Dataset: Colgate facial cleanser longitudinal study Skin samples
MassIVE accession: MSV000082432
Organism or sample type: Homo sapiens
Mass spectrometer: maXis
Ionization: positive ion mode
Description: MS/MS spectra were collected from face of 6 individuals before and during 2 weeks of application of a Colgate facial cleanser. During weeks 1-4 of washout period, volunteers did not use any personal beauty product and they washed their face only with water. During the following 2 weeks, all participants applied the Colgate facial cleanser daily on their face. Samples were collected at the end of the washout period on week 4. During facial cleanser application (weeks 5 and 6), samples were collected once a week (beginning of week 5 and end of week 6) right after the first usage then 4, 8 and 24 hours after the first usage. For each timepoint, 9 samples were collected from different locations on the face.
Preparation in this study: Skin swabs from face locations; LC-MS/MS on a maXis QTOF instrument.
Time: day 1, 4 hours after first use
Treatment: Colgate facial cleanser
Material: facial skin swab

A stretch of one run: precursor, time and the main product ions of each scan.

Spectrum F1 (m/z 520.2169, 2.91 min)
247.1331=140
255.1514=63
257.1167=88
267.1550=166
275.1286=181
277.1484=66
293.1372=717
294.1464=79
303.0862=279
409.1618=83
427.1807=80
445.1866=1000
446.1881=305
447.1876=61

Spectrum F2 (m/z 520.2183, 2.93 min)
123.0429=99
165.0552=203
247.1363=334
275.1304=359
276.1227=108
285.0770=138
293.1383=543
294.1412=162
295.1519=96
303.0909=300
409.1633=115
427.1690=147
445.1856=1000
446.1840=227

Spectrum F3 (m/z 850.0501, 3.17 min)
167.9368=64
211.0651=64
275.9337=62
309.1541=92
319.9433=88
331.9623=61
522.2692=64
563.9595=74
675.9821=225
689.3179=60
695.9949=60
807.9981=1000
809.0212=146
850.0502=332

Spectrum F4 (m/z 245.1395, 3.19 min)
124.0917=175
135.1143=127
141.0908=155
173.0914=173
181.1216=180
191.1053=129
193.1141=143
198.1895=182
203.0697=112
207.1449=141
209.1174=212
226.1167=109
227.1320=409
245.1404=1000

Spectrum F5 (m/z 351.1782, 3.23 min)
107.0526=82
121.0390=101
143.0730=79
163.1551=86
175.1177=82
181.0460=73
197.1216=86
258.0975=77
274.1829=78
308.2319=74
333.1960=101
349.1594=229
349.1957=238
351.1803=1000

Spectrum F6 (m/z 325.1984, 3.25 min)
99.0417=95
137.0606=177
163.0781=106
171.1200=107
173.9954=122
181.0509=1000
183.0578=133
207.0147=117
211.1012=97
219.0117=115
225.1556=115
306.1450=98
323.1801=170
325.1998=803

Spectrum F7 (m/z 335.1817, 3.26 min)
97.0339=126
99.0499=139
117.0720=105
125.0626=97
127.0782=116
152.1004=122
161.1364=124
174.1084=99
176.0711=109
251.1608=164
263.1754=99
296.0532=154
333.1632=170
335.1824=1000

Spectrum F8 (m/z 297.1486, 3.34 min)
107.0492=237
133.0646=310
147.0457=197
156.0765=189
177.0947=182
237.0863=247
257.2473=421
277.1476=199
278.1523=197
279.1377=551
279.2029=459
295.1406=218
295.1646=256
297.1526=1000

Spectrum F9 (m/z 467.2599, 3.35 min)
149.1012=168
245.1242=133
253.1144=183
271.1009=148
335.1830=133
339.1830=131
380.2204=135
430.2383=126
447.2437=256
449.2280=161
449.2597=264
465.2016=244
465.2551=586
467.2613=1000

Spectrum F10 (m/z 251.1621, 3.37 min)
153.0891=38
161.1297=63
163.1129=51
180.0954=61
191.1417=60
192.1394=62
206.0808=46
211.0977=50
233.1197=94
233.1588=159
245.1044=51
251.1605=1000

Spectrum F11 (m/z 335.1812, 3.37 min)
123.0817=66
133.1039=122
149.0631=68
149.0943=105
211.1124=69
211.1461=74
222.0741=146
261.0850=64
276.1688=66
277.0997=75
317.1768=101
318.2062=70
333.1963=75
335.1823=1000

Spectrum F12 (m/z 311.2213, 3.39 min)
97.1038=323
105.0673=213
125.0960=194
127.0753=454
155.1060=304
171.1197=223
193.1611=379
257.1867=407
275.2006=422
293.1789=433
293.2148=272
309.1738=347
309.1968=276
311.2245=1000

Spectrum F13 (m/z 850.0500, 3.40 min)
88.0448=64
232.9210=57
305.0947=58
319.9375=61
333.1651=55
403.1870=60
424.1687=57
435.2401=71
451.9496=94
523.9489=68
675.9879=260
807.9936=1000
809.0060=178
850.0517=449

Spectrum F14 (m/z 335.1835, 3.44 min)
85.0705=53
99.0468=48
115.0725=48
137.1282=49
145.0856=79
163.0739=49
165.0850=75
181.0504=52
223.1060=52
223.1346=53
239.0931=51
281.1469=52
333.1940=68
335.1812=1000

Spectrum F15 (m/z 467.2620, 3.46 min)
140.0649=82
178.0665=115
183.0988=98
209.1617=85
224.1189=96
342.1114=90
351.1741=91
380.1985=85
409.2318=96
449.2389=126
451.2651=161
465.2491=718
465.2955=139
467.2575=1000

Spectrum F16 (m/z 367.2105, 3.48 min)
99.0436=55
139.1076=58
219.1868=53
237.0909=63
251.1217=69
275.1669=59
275.1977=56
279.1215=60
333.2122=83
349.2039=85
365.1353=164
365.1927=418
365.2467=53
367.2125=1000

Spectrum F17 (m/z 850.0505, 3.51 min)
181.0485=92
245.9396=72
251.0895=83
343.1114=64
437.2472=64
451.9525=74
451.9732=97
459.2049=105
523.9567=76
563.9703=155
675.9747=183
808.0058=1000
809.0039=357
850.0475=360

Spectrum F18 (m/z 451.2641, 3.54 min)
139.0381=72
183.0680=131
211.1359=70
228.0893=65
267.1425=85
277.1750=62
283.1584=78
393.2325=61
431.2437=84
433.2483=70
448.2880=63
449.2114=90
449.2470=242
451.2665=1000

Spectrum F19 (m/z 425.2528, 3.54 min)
105.0722=367
109.0990=339
121.1029=339
127.1070=380
137.0942=380
153.0894=441
164.1200=278
201.1244=278
209.1203=286
228.0876=302
254.1637=355
274.1108=339
349.2003=433
423.2047=1000

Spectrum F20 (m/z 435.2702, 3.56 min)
99.0416=103
148.0627=136
161.0609=123
181.0610=109
191.0797=105
231.1239=108
245.1357=263
287.1852=106
370.2539=140
412.1689=105
416.1512=116
417.2567=234
433.2206=217
435.2721=1000

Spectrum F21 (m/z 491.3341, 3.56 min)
138.0692=509
143.1102=596
184.0738=503
213.1205=429
228.1848=441
307.1843=503
345.0327=472
437.3217=696
443.3111=596
457.2564=485
474.2686=559
474.3262=472
489.2421=1000
489.2918=683

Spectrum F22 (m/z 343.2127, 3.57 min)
93.0696=194
135.1097=181
139.0532=194
155.1049=235
163.0745=558
170.1089=220
181.0479=1000
183.0597=212
209.1149=238
305.1588=204
307.1888=292
309.2106=181
341.1648=163
341.2664=375

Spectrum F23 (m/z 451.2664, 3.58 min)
113.0621=54
173.1389=54
177.0554=81
183.0637=74
251.1324=63
291.1523=78
301.1072=54
302.1002=64
373.2019=57
393.2276=67
431.2558=65
433.2571=78
449.2562=228
451.2682=1000

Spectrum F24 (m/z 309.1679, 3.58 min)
99.0455=103
101.0585=92
111.0805=112
149.0972=116
165.0865=91
181.1348=110
211.1681=216
245.1965=105
292.2188=108
293.2268=158
307.1545=108
307.1735=116
307.2006=110
309.1656=1000

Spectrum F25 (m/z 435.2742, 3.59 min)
164.1517=153
167.0679=396
203.0665=172
227.1265=158
229.1573=139
233.0869=160
251.1250=134
307.1714=494
308.1588=163
337.1933=138
343.1294=153
399.2336=253
433.2289=156
435.2708=1000

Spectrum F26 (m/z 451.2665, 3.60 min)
106.0683=70
169.1242=55
235.0936=73
251.1331=57
275.1430=63
279.1468=56
317.1666=70
326.1137=57
373.1925=58
417.2224=72
433.2511=68
434.2638=66
449.2501=249
451.2714=1000

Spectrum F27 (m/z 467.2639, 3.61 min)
165.1236=93
179.0667=103
251.1239=197
294.1433=112
309.1719=119
323.1813=98
333.1908=88
339.2046=99
371.0022=86
447.2344=182
447.2644=89
450.2412=84
465.2548=339
467.2615=1000

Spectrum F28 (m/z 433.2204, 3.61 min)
131.0491=473
133.0639=242
173.0623=269
187.1104=426
211.1320=362
223.0933=258
235.0901=242
245.1413=348
265.1022=460
307.1671=1000
349.1783=511
379.1924=452
415.2140=274
433.2216=638

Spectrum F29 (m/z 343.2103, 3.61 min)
101.0634=205
109.0641=157
155.0727=178
161.0816=157
163.0743=299
164.0828=148
171.0885=139
181.0507=1000
182.0635=145
183.1090=146
199.0639=264
309.1931=170
341.2223=156
343.2124=275

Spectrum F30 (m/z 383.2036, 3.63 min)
97.0645=112
99.0804=98
123.0787=97
161.0997=178
167.0655=263
175.1476=100
179.1120=98
181.0633=101
257.1531=110
311.1766=102
351.1310=128
381.1923=340
381.2256=225
383.2031=1000

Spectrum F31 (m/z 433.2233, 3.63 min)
93.0704=544
101.0597=491
133.0832=586
167.0696=491
221.0785=687
235.0958=550
245.1438=698
261.1423=473
293.2159=479
307.1617=479
317.1873=556
361.1752=615
431.2295=740
433.2177=1000

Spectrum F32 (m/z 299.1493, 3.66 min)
99.0443=125
107.0504=228
111.0800=138
133.0619=226
141.0671=126
177.1256=145
211.0743=251
213.1089=151
220.1435=134
257.2484=349
279.1737=132
281.1548=158
297.1470=160
299.1468=1000

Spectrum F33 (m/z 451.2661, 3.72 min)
95.0473=51
111.0838=62
243.1526=51
251.1230=67
251.1680=56
262.1362=74
307.1344=56
396.2031=73
413.2250=64
433.2572=80
435.2923=62
449.2197=75
449.2627=277
451.2635=1000

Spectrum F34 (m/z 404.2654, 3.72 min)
118.0495=312
151.0815=322
161.1031=240
164.0423=244
167.1019=302
169.0943=240
174.0697=260
214.1162=224
241.1252=227
251.1179=270
275.1745=250
293.1394=250
349.2423=237
404.2597=1000

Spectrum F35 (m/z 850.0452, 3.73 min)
245.9447=92
341.2166=61
371.1359=60
408.2016=65
459.1684=73
461.9991=78
465.2515=66
509.3044=61
543.9576=167
675.9726=77
807.9988=1000
808.9998=120
810.0112=65
850.0479=403

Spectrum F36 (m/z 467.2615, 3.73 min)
125.0995=106
184.0749=93
195.0991=108
209.1553=93
215.1241=99
251.1316=130
265.1401=262
267.1213=132
351.1737=91
420.2878=132
447.2470=173
449.2457=122
465.2548=664
467.2578=1000

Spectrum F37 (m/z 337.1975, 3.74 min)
91.0492=84
136.0778=80
167.0754=81
176.0704=82
183.1075=87
207.1087=86
253.0817=93
274.1400=96
281.1534=83
309.1124=87
317.2128=116
321.1717=97
335.1857=228
337.1991=1000

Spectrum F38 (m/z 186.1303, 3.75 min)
120.0883=49
129.0929=120
142.0831=146
145.1016=479
163.1130=1000
164.1185=68
167.0681=184
181.1257=670

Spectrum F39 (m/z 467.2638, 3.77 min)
133.1076=61
225.0732=95
273.1851=100
280.1655=78
293.2046=64
351.1910=112
365.2005=74
413.2144=73
447.2569=81
449.2639=115
450.2739=63
464.2458=72
465.2506=331
467.2696=1000

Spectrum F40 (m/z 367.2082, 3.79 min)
111.0830=99
117.0901=147
133.1079=100
167.1102=95
225.1082=134
243.1405=106
263.1617=99
267.1552=235
269.1403=126
350.2386=120
365.1455=95
365.1904=441
365.2227=253
367.2040=1000

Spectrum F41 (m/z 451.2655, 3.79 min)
142.0856=64
161.0619=59
169.0747=80
193.0507=63
265.1091=80
335.1852=127
336.1921=94
343.0919=77
349.1596=58
431.2170=64
433.2630=171
449.2056=67
449.2487=227
451.2625=1000

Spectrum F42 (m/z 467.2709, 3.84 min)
121.0991=58
139.0504=105
143.0882=62
163.1145=68
213.1191=75
255.0637=58
285.0786=64
430.2625=58
431.2734=61
447.2499=122
449.2511=78
450.2583=59
465.2463=357
467.2723=1000

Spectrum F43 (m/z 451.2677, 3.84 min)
123.0383=87
191.1044=105
225.1078=63
251.1329=61
253.1931=60
277.1460=81
278.1469=63
393.2292=61
431.2352=64
432.2378=58
433.2277=76
433.2631=76
449.2515=377
451.2621=1000

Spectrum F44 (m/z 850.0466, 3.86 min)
195.0688=64
235.1040=58
320.9181=109
385.1278=88
431.9524=67
436.1675=100
451.2719=134
451.9492=74
655.9650=70
675.9742=165
695.9952=59
807.9980=1000
809.0278=133
850.0585=464

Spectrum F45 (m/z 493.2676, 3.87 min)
149.0998=106
185.0792=135
185.1208=167
189.1142=176
207.0671=136
245.1384=552
251.1651=111
305.1578=108
307.1555=191
429.2514=132
457.2421=116
475.2606=234
491.2621=515
493.2742=1000

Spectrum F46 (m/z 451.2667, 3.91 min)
147.1291=180
183.1008=197
195.0954=204
227.1816=209
251.1625=1000
252.1634=240
261.0995=182
266.1436=218
270.1671=182
279.1245=297
393.2173=189
433.2436=259
449.2081=204
449.2524=619

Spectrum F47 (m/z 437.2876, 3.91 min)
177.1274=73
179.0732=73
275.1578=61
282.1801=68
321.1707=77
364.2378=71
367.2349=99
401.2116=70
417.2607=119
419.2752=97
421.2219=64
435.2433=252
435.2706=324
437.2880=1000

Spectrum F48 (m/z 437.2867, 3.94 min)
109.0625=72
127.1091=80
136.0838=75
233.1879=88
259.1836=91
394.2359=81
402.2298=132
404.2004=77
417.2643=102
418.2618=83
419.1563=96
419.2711=109
435.2672=474
437.2856=1000

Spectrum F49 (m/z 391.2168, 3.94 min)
167.1078=359
175.0813=421
177.0845=531
181.1258=320
189.0584=276
197.0827=281
209.1149=276
213.1178=272
245.1368=732
255.0967=276
261.0999=298
373.2202=1000
374.2279=495
375.2144=325

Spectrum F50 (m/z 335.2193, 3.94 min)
107.0482=158
125.1003=135
137.0600=259
167.0652=163
171.1198=177
178.1701=167
179.1434=160
193.1116=165
253.1817=244
293.1359=298
299.2051=145
317.2033=209
333.1668=135
335.2169=1000

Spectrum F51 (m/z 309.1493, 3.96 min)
97.0980=184
127.1134=179
153.0026=184
155.1060=220
170.1280=169
179.0816=208
209.1530=253
246.2189=179
249.1324=370
275.1593=167
275.2022=329
291.1940=348
293.2040=351
309.1451=1000

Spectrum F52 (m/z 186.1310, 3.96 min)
107.0841=201
127.0913=232
140.1021=127
151.1119=228
163.1119=1000
163.1417=46
164.1150=235
173.1120=262
176.9462=158
181.1205=100
186.1306=950

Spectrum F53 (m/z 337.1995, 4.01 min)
125.0946=77
163.1063=65
165.0888=89
214.1194=64
221.1573=67
222.0745=77
234.1933=72
283.0984=87
285.1979=67
320.1859=79
320.2343=80
321.1909=67
335.1795=218
337.1981=1000

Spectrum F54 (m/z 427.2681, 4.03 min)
81.0707=770
119.0852=810
125.1008=1000
139.0738=830
143.1033=969
148.0435=750
163.0788=760
173.1353=810
211.1350=810
367.1864=960
390.2413=790
411.2358=880
425.1876=760
425.2541=900

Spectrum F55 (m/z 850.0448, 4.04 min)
161.0623=70
167.0718=72
175.0835=67
181.0485=56
207.0719=155
251.1284=64
435.2366=79
451.2791=62
451.9682=72
675.9742=113
676.0175=121
807.9985=1000
808.9890=171
850.0499=311

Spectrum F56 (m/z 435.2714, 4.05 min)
109.0619=76
213.1080=73
221.0810=55
227.1305=49
231.1187=160
245.1352=232
335.1847=51
359.1301=51
401.2121=170
416.2028=71
417.2313=86
433.2127=52
433.2544=204
435.2719=1000

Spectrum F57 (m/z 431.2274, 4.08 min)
123.0794=411
127.1118=222
187.0824=180
189.1207=460
211.1249=189
227.1305=510
243.1162=422
245.1353=310
295.1886=204
359.2635=176
377.2660=411
395.2426=323
395.2760=451
413.2155=1000

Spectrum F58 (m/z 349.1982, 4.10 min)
95.0849=52
97.0246=54
123.0807=55
159.0767=73
177.0800=50
177.1187=55
184.0741=49
203.1870=45
229.1544=45
233.1963=47
267.1000=46
272.1109=53
333.2269=115
349.1978=1000

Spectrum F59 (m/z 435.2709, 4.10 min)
157.0857=44
179.0747=47
210.0897=69
213.1167=96
335.1878=44
399.2507=51
401.2245=59
402.2272=54
417.1765=43
417.2658=45
419.2402=46
433.2254=64
433.2570=136
435.2704=1000

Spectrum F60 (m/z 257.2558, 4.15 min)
101.0600=130
105.0339=424
111.0766=157
115.0803=139
117.0909=460
163.0765=1000
164.0780=309
212.1973=291
213.2048=112
221.1179=143
229.0539=104
231.1592=114
239.1232=446
257.2578=631

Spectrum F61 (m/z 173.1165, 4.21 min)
109.0958=249
120.0861=125
127.0725=118
137.0933=100
145.0491=86
155.1030=292
156.1033=100
173.1190=1000

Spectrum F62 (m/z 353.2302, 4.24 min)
83.0842=109
91.0534=124
111.0839=160
157.0221=112
172.1083=130
195.1193=112
271.1596=109
282.0816=130
325.1647=117
337.2090=130
351.1696=150
351.2177=604
351.2582=277
353.2273=1000

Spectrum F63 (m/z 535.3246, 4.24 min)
125.0975=99
141.0928=86
191.0942=56
293.1697=76
309.1642=85
419.2384=134
435.2698=70
454.3054=58
497.3054=68
515.2961=66
532.2679=68
533.2296=61
533.2983=187
535.3198=1000

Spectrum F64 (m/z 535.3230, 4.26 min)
195.0975=69
319.1947=87
319.2376=56
333.1988=67
365.1514=63
381.1861=66
393.2173=86
419.2427=138
435.2406=56
477.2871=77
507.2008=59
532.2865=60
533.3045=338
535.3236=1000

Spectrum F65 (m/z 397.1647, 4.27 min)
99.0457=247
114.0715=192
136.0868=195
175.0375=313
189.0518=197
209.1178=268
222.0819=188
227.1330=321
245.1171=1000
263.1310=228
349.1815=211
361.2846=192
378.2743=299
397.1659=926

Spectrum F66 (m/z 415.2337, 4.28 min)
97.0988=37
125.0969=64
167.0723=47
171.1012=83
189.1108=96
190.1153=42
207.1362=29
227.1262=122
228.1300=61
301.2224=31
385.1127=36
397.2315=49
413.2431=28
415.2343=1000

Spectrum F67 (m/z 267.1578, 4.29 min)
83.0496=134
95.0815=138
159.0863=136
163.0675=156
165.0506=152
169.1165=134
185.1365=145
209.1928=138
249.1187=145
249.1458=224
251.1628=97
251.1926=127
265.1621=140
267.1560=1000

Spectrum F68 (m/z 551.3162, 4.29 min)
118.0861=188
165.1204=162
184.0714=366
267.1238=313
311.1714=173
330.1826=188
337.1097=250
337.1955=319
391.2104=192
435.2377=211
457.2523=172
549.2988=505
549.3538=438
551.3163=1000

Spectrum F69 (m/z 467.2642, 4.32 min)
99.0472=249
121.0408=221
195.1029=211
239.1231=244
249.1092=211
287.1201=208
293.1689=334
338.1211=239
365.1839=198
449.2349=211
449.2792=208
465.2452=519
465.2830=943
467.2710=1000

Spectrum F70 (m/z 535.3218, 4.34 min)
111.0483=72
143.1061=69
173.0955=68
193.1114=103
267.1590=75
309.1707=96
373.2117=61
461.2961=70
501.3258=64
517.3167=72
518.3063=79
533.2736=156
533.3072=412
535.3209=1000

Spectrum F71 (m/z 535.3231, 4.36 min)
191.1016=108
215.0886=101
309.1714=90
337.0991=100
356.3597=83
363.2162=87
419.2339=134
477.2788=88
499.3015=94
514.3094=92
515.2980=126
533.3026=365
533.4054=95
535.3192=1000

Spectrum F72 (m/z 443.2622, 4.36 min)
93.0722=367
183.1400=232
184.0680=229
193.1212=320
229.1591=245
257.1183=257
259.1570=229
272.1152=235
319.1796=229
340.1396=288
408.2463=263
423.2654=276
426.3271=270
441.2418=1000

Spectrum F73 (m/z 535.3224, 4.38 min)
207.1373=96
215.0708=86
279.1881=91
293.2068=109
309.1699=131
335.1925=92
365.1386=126
419.2356=95
491.2480=108
519.2729=87
533.2656=168
533.3036=346
533.3411=94
535.3242=1000

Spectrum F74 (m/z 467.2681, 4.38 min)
99.0403=189
124.0405=130
243.1725=130
251.1223=164
265.1036=150
265.1462=128
313.1142=145
363.2186=140
396.1960=126
435.2903=133
449.3315=147
465.2430=147
465.2744=271
467.2711=1000

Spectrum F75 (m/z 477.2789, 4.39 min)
93.0716=195
99.0839=183
245.1535=205
253.0152=169
317.1795=222
345.2071=220
415.1333=179
441.3100=207
457.2123=189
459.2567=264
459.3062=175
461.3494=189
475.2707=815
477.2773=1000

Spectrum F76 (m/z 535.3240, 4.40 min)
143.1096=204
177.0520=172
245.1375=170
249.1463=172
309.1745=253
314.1559=182
335.2467=200
453.2581=158
517.3211=411
519.3128=206
532.2603=168
533.1810=162
533.3118=836
535.3264=1000

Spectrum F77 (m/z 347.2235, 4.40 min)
111.0784=274
121.1031=338
124.1234=353
178.0709=338
181.1157=368
193.0910=274
193.1192=269
217.1259=338
267.1497=368
273.1866=1000
275.1983=348
293.2066=284
311.2264=269
345.1683=308

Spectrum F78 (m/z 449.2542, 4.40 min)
97.0658=93
136.0848=107
139.0404=102
155.0935=105
158.1245=117
199.1197=93
209.0860=92
233.1279=112
239.1230=99
307.1557=122
308.1518=114
351.2689=102
447.2418=240
449.2544=1000

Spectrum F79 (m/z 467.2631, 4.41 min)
99.0445=324
248.1390=217
249.1104=268
251.1215=237
267.1581=394
294.1119=208
335.1567=225
405.1943=223
433.2745=211
435.2701=279
464.2611=302
465.2515=1000
465.3367=228
467.2634=521

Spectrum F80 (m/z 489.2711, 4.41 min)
93.0740=547
165.1136=437
227.1296=1000
300.1997=405
301.1631=710
327.2740=432
371.1852=405
433.2470=411
455.2493=411
470.2875=426
471.2635=900
487.2145=395
487.2517=763
487.2986=416

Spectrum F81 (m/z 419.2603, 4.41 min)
94.0744=413
121.1003=420
129.0871=488
139.1105=445
146.0655=401
159.1123=413
167.0680=537
227.1228=413
248.1071=408
266.1389=420
385.2707=413
395.1711=463
417.1546=445
417.2177=1000

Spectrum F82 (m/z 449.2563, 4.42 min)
99.0498=307
109.0956=302
147.1162=366
173.0931=409
227.1220=312
229.0562=312
235.1829=356
273.1599=415
307.1547=493
335.1894=400
351.2119=809
383.2014=351
399.1950=346
447.2432=1000

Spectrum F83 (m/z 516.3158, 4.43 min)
146.1059=695
159.1199=1000
163.0739=743
163.1172=895
185.0853=667
195.0615=771
223.1318=676
279.1587=867
367.2395=724
420.2337=686
463.3527=705
481.3237=676
506.7308=695
513.2418=962

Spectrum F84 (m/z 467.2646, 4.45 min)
97.0636=482
107.0940=377
126.0577=440
153.0912=440
161.1373=435
165.0715=387
165.1237=613
189.1039=372
207.1236=372
209.0982=435
251.1043=445
305.1693=382
465.2251=665
465.2538=1000

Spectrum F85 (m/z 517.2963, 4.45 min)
133.0694=340
191.1458=285
223.1331=234
251.1711=347
277.1866=265
279.1086=230
335.1526=230
432.1266=271
461.3336=258
462.3033=234
501.2979=306
515.2612=399
515.2999=791
517.3032=1000

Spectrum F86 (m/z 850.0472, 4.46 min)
167.0718=105
207.0612=183
235.1667=75
249.1477=137
359.9515=108
411.9496=113
521.2629=98
543.9662=121
561.3321=92
655.9769=135
807.9995=1000
808.9974=201
809.0285=195
850.0503=424

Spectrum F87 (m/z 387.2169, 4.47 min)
139.0487=40
167.0680=45
179.1049=52
195.1429=42
230.1426=44
249.1869=40
277.1841=50
293.2090=57
295.1970=40
323.2190=95
355.1074=45
370.1505=43
372.2062=80
387.2169=1000

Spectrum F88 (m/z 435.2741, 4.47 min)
107.0843=90
189.0809=95
201.1105=93
239.1432=78
243.0636=84
255.2322=175
261.1109=96
286.2155=77
365.1327=74
399.2450=80
433.2219=224
433.2544=265
433.2979=107
435.2726=1000

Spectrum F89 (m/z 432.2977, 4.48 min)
109.1072=816
118.0469=860
127.1050=676
155.1061=851
165.1282=755
173.0968=649
183.1060=904
239.1731=1000
295.0628=869
320.1928=702
377.2787=790
395.2767=711
396.2921=658
413.2121=711

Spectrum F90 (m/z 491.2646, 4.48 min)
97.1061=602
121.0748=479
123.0843=427
143.1091=538
195.1168=427
209.1172=439
233.1533=450
245.1528=444
261.1054=479
276.1946=497
411.2321=415
471.2700=491
489.2558=1000
489.3123=427

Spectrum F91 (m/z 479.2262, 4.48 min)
123.0801=184
125.0998=270
137.0591=318
173.1352=199
221.0752=244
221.1457=186
224.0987=219
227.1734=158
233.1545=211
297.1589=164
443.3148=199
463.3167=172
477.2792=760
479.2229=1000
